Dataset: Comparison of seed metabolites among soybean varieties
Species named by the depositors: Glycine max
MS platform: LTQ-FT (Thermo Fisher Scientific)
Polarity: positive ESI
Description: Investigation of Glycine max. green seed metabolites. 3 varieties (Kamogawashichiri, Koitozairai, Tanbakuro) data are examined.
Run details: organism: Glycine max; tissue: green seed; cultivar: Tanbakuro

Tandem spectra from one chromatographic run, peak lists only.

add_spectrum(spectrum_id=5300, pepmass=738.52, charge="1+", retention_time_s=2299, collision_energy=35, m_z=np.array([597.48, 598.57]), intensity=np.array([100, 31]))

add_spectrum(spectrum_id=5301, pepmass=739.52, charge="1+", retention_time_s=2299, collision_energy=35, m_z=np.array([597.52, 598.50, 599.57]), intensity=np.array([100, 36, 6]))

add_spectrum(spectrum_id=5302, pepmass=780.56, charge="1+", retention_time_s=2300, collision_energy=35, m_z=np.array([259.22, 312.08, 412.67, 425.61, 443.52, 453.69, 491.59, 498.27, 499.27, 500.58, 502.27, 518.41, 519.82, 520.50, 557.57, 569.27, 577.12, 578.17, 597.74, 605.37, 607.30, 639.46, 646.28, 655.13, 667.55, 683.52, 697.62, 709.63, 712.27, 726.41, 743.46, 745.46, 760.53, 761.17, 762.47, 763.51]), intensity=np.array([25, 53, 21, 49, 55, 17, 21, 35, 27, 39, 60, 70, 54, 66, 49, 74, 57, 28, 64, 39, 97, 100, 20, 96, 32, 54, 23, 36, 42, 26, 43, 77, 36, 65, 34, 48]))

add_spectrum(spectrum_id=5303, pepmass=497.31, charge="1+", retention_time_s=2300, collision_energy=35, m_z=np.array([159.24, 161.25, 171.21, 173.28, 175.30, 183.20, 185.15, 187.29, 213.31, 241.29, 243.35, 259.40, 261.33, 262.32, 285.22, 303.37, 315.45, 317.34, 327.35, 333.40, 334.60, 335.30, 336.33, 341.38, 345.38, 351.31, 363.42, 369.43, 377.36, 387.39, 405.29, 443.30, 444.35, 461.31, 479.41, 480.45]), intensity=np.array([8, 6, 5, 6, 6, 6, 8, 9, 6, 5, 12, 7, 25, 5, 5, 10, 9, 10, 10, 7, 6, 100, 21, 6, 5, 15, 5, 24, 8, 6, 6, 32, 6, 25, 34, 8]))

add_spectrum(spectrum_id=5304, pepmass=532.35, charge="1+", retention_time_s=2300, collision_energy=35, m_z=np.array([243.34, 261.37, 335.37, 352.77, 353.40, 497.30, 514.59, 515.26]), intensity=np.array([8, 15, 19, 10, 98, 100, 4, 6]))

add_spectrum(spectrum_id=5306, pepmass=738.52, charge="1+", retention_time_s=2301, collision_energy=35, m_z=np.array([597.51, 598.56]), intensity=np.array([100, 32]))

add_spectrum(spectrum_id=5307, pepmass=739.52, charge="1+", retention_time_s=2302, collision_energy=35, m_z=np.array([597.51, 598.51, 599.53]), intensity=np.array([100, 41, 5]))

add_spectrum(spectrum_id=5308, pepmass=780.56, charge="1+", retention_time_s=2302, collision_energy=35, m_z=np.array([239.62, 268.30, 313.67, 342.41, 377.81, 415.72, 437.44, 489.60, 499.29, 500.47, 501.86, 502.99, 518.40, 520.49, 548.37, 572.60, 575.52, 583.27, 589.68, 593.69, 597.64, 601.79, 605.57, 620.95, 639.03, 643.43, 645.77, 647.47, 667.25, 668.36, 669.25, 699.70, 700.95, 707.86, 735.55, 763.43]), intensity=np.array([42, 15, 22, 24, 16, 15, 13, 16, 59, 91, 54, 70, 40, 12, 25, 20, 17, 61, 56, 17, 16, 100, 17, 24, 54, 47, 21, 13, 17, 82, 20, 15, 43, 31, 27, 17]))

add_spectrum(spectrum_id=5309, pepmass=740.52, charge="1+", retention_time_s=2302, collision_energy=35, m_z=np.array([597.47, 598.51, 599.54]), intensity=np.array([100, 44, 8]))

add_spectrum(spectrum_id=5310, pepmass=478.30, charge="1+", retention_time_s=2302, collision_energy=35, m_z=np.array([263.28, 337.36, 338.36, 417.14, 460.24, 461.26]), intensity=np.array([5, 93, 15, 7, 100, 14]))

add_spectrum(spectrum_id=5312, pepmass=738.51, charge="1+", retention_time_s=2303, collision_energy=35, m_z=np.array([597.50, 598.50]), intensity=np.array([100, 31]))

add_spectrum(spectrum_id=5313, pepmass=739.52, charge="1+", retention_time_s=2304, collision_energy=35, m_z=np.array([597.48, 598.49, 599.56]), intensity=np.array([100, 42, 7]))

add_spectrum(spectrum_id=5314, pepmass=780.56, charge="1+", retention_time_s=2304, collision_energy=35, m_z=np.array([236.46, 253.95, 274.37, 331.12, 349.05, 421.12, 462.22, 481.41, 500.33, 501.57, 502.57, 518.67, 520.29, 549.47, 553.55, 557.68, 562.55, 589.46, 595.54, 597.43, 601.67, 617.73, 619.42, 630.17, 675.36, 701.40, 718.52, 721.27, 740.66, 760.54, 761.45]), intensity=np.array([9, 8, 8, 12, 6, 6, 20, 47, 86, 36, 43, 14, 100, 16, 62, 12, 18, 16, 12, 44, 22, 26, 21, 70, 7, 25, 26, 15, 21, 14, 34]))

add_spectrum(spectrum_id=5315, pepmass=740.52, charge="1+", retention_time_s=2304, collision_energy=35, m_z=np.array([597.49, 598.50, 599.47]), intensity=np.array([100, 40, 11]))

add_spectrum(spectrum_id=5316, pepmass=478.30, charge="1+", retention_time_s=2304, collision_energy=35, m_z=np.array([263.28, 337.37, 338.47, 417.24, 460.22, 461.27]), intensity=np.array([6, 71, 14, 5, 100, 20]))

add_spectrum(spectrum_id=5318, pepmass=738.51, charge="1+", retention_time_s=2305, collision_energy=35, m_z=np.array([597.53, 598.59]), intensity=np.array([100, 31]))

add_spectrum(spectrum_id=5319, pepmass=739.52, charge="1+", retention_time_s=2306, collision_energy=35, m_z=np.array([597.47, 598.50, 599.57]), intensity=np.array([100, 38, 5]))

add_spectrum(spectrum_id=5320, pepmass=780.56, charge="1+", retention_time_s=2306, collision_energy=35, m_z=np.array([275.22, 310.15, 377.77, 401.36, 500.47, 501.64, 502.51, 503.28, 518.42, 519.48, 520.56, 521.44, 565.87, 600.68, 601.67, 606.63, 608.39, 623.40, 628.59, 639.96, 649.43, 650.40, 651.95, 653.39, 658.39, 666.90, 669.37, 674.13, 675.04, 716.59, 717.66, 725.18, 738.40, 743.74, 744.83, 747.45]), intensity=np.array([16, 13, 35, 10, 100, 29, 46, 19, 48, 10, 28, 40, 18, 16, 11, 13, 49, 14, 10, 35, 38, 12, 18, 12, 11, 49, 23, 13, 17, 20, 54, 40, 28, 44, 19, 26]))

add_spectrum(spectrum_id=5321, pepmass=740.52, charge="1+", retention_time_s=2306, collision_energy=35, m_z=np.array([597.48, 598.50, 599.48]), intensity=np.array([100, 44, 9]))

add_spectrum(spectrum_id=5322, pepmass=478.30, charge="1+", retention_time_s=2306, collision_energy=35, m_z=np.array([263.35, 337.36, 338.40, 417.13, 460.24, 461.29]), intensity=np.array([6, 88, 13, 5, 100, 14]))

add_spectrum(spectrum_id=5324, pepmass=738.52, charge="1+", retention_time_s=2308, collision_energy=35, m_z=np.array([597.51, 598.56]), intensity=np.array([100, 33]))

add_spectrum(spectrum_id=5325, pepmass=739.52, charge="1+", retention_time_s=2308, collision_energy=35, m_z=np.array([597.50, 598.54, 599.60]), intensity=np.array([100, 38, 7]))

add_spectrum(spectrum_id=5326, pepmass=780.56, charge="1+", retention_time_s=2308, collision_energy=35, m_z=np.array([225.04, 282.11, 317.44, 329.41, 390.94, 418.32, 427.46, 441.43, 443.54, 453.39, 454.71, 500.48, 501.66, 502.40, 517.59, 518.42, 519.58, 520.52, 589.66, 595.25, 596.53, 597.51, 601.36, 606.29, 637.33, 638.36, 644.40, 667.36, 669.54, 671.57, 700.34, 725.63, 740.48, 744.13, 762.36, 763.64]), intensity=np.array([11, 12, 12, 9, 14, 44, 18, 13, 17, 29, 15, 43, 11, 38, 18, 38, 37, 100, 10, 21, 14, 24, 27, 46, 22, 28, 10, 18, 15, 9, 55, 14, 11, 14, 24, 13]))

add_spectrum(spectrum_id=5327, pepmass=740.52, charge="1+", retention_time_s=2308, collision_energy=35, m_z=np.array([597.50, 598.50, 599.50]), intensity=np.array([100, 41, 10]))

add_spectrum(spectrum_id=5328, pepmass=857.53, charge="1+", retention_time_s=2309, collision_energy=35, m_z=np.array([317.43, 595.56, 597.45, 598.56]), intensity=np.array([6, 10, 100, 7]))

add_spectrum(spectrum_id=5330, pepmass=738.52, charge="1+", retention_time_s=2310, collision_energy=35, m_z=np.array([597.52, 598.56]), intensity=np.array([100, 33]))

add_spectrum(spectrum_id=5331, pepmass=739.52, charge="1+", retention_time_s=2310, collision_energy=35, m_z=np.array([597.54, 598.51, 599.59]), intensity=np.array([100, 42, 7]))

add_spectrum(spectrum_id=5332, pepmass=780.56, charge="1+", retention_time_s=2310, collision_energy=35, m_z=np.array([275.32, 316.48, 349.34, 377.91, 500.50, 502.57, 503.43, 507.53, 518.41, 521.50, 522.31, 536.53, 546.12, 577.43, 587.29, 595.57, 597.62, 598.74, 601.29, 603.51, 606.80, 612.52, 618.13, 634.56, 636.35, 649.56, 650.63, 667.55, 697.28, 707.96, 715.25, 718.03, 725.16, 748.47, 761.11, 762.94]), intensity=np.array([25, 13, 16, 17, 56, 68, 31, 17, 100, 43, 17, 21, 14, 21, 26, 53, 23, 15, 13, 13, 21, 26, 26, 20, 45, 23, 24, 17, 33, 16, 33, 21, 39, 21, 30, 20]))

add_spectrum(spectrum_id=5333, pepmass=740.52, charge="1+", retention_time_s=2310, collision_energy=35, m_z=np.array([597.52, 598.51, 599.51]), intensity=np.array([100, 46, 11]))

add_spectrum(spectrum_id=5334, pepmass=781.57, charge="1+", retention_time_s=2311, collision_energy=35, m_z=np.array([229.37, 299.49, 313.58, 364.38, 439.42, 443.39, 444.71, 465.64, 481.27, 500.63, 502.27, 503.62, 507.47, 509.35, 518.46, 519.49, 520.42, 521.42, 535.74, 579.00, 597.56, 632.46, 637.05, 641.57, 644.55, 651.55, 669.36, 670.54, 675.17, 693.04, 696.57, 701.47, 713.57, 727.25, 737.48, 761.75]), intensity=np.array([6, 8, 14, 6, 20, 7, 10, 11, 6, 49, 100, 17, 14, 10, 26, 29, 54, 11, 11, 10, 27, 7, 8, 12, 28, 20, 17, 11, 23, 11, 6, 27, 8, 6, 15, 11]))

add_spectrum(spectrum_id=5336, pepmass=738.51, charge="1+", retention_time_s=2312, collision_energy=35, m_z=np.array([597.54, 598.52]), intensity=np.array([100, 30]))

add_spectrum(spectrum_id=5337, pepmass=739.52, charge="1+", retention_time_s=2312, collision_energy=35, m_z=np.array([597.51, 598.50, 599.50]), intensity=np.array([100, 41, 7]))

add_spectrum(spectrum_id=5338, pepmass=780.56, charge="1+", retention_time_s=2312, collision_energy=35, m_z=np.array([222.23, 293.15, 349.17, 351.60, 357.38, 371.30, 378.33, 380.00, 404.28, 486.76, 502.64, 506.35, 518.35, 519.07, 555.36, 558.34, 583.84, 595.53, 597.24, 598.82, 601.72, 616.11, 638.21, 643.23, 667.31, 668.52, 689.20, 690.80, 696.01, 699.58, 700.42, 725.40, 745.08, 761.26, 762.07, 763.57]), intensity=np.array([36, 28, 10, 10, 12, 9, 10, 23, 17, 13, 100, 17, 59, 16, 11, 24, 8, 22, 35, 26, 32, 24, 29, 17, 38, 40, 17, 9, 20, 7, 48, 10, 31, 20, 9, 64]))

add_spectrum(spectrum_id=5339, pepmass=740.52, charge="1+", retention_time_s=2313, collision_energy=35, m_z=np.array([597.55, 598.48, 599.50]), intensity=np.array([100, 44, 10]))

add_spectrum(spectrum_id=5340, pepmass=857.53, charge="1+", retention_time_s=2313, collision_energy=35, m_z=np.array([317.36, 595.54, 596.82, 597.51, 598.51]), intensity=np.array([5, 12, 23, 100, 8]))

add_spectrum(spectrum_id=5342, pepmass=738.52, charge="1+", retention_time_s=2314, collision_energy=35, m_z=np.array([597.50, 598.46]), intensity=np.array([100, 37]))

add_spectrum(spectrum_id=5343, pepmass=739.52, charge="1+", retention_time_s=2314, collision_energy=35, m_z=np.array([597.48, 598.50, 599.65]), intensity=np.array([100, 40, 6]))

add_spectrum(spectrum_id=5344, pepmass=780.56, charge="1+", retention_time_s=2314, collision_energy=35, m_z=np.array([279.09, 342.11, 347.48, 376.18, 429.31, 431.24, 451.71, 455.52, 487.47, 500.44, 502.30, 503.56, 504.35, 518.89, 520.03, 548.88, 576.57, 577.54, 589.40, 595.36, 597.50, 598.46, 621.70, 639.59, 640.41, 667.79, 674.61, 681.56, 683.72, 702.67, 732.78, 743.41, 760.25, 761.47, 762.38, 763.60]), intensity=np.array([16, 15, 11, 9, 20, 16, 7, 33, 7, 100, 39, 27, 8, 11, 92, 14, 16, 7, 7, 7, 52, 41, 17, 24, 9, 12, 34, 30, 11, 10, 40, 26, 26, 24, 43, 22]))

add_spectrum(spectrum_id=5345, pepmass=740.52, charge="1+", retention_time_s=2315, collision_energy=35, m_z=np.array([597.54, 598.47, 599.46]), intensity=np.array([100, 42, 10]))

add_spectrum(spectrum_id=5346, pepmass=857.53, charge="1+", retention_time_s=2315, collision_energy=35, m_z=np.array([317.39, 595.54, 596.49, 597.52, 598.51]), intensity=np.array([3, 11, 17, 100, 8]))
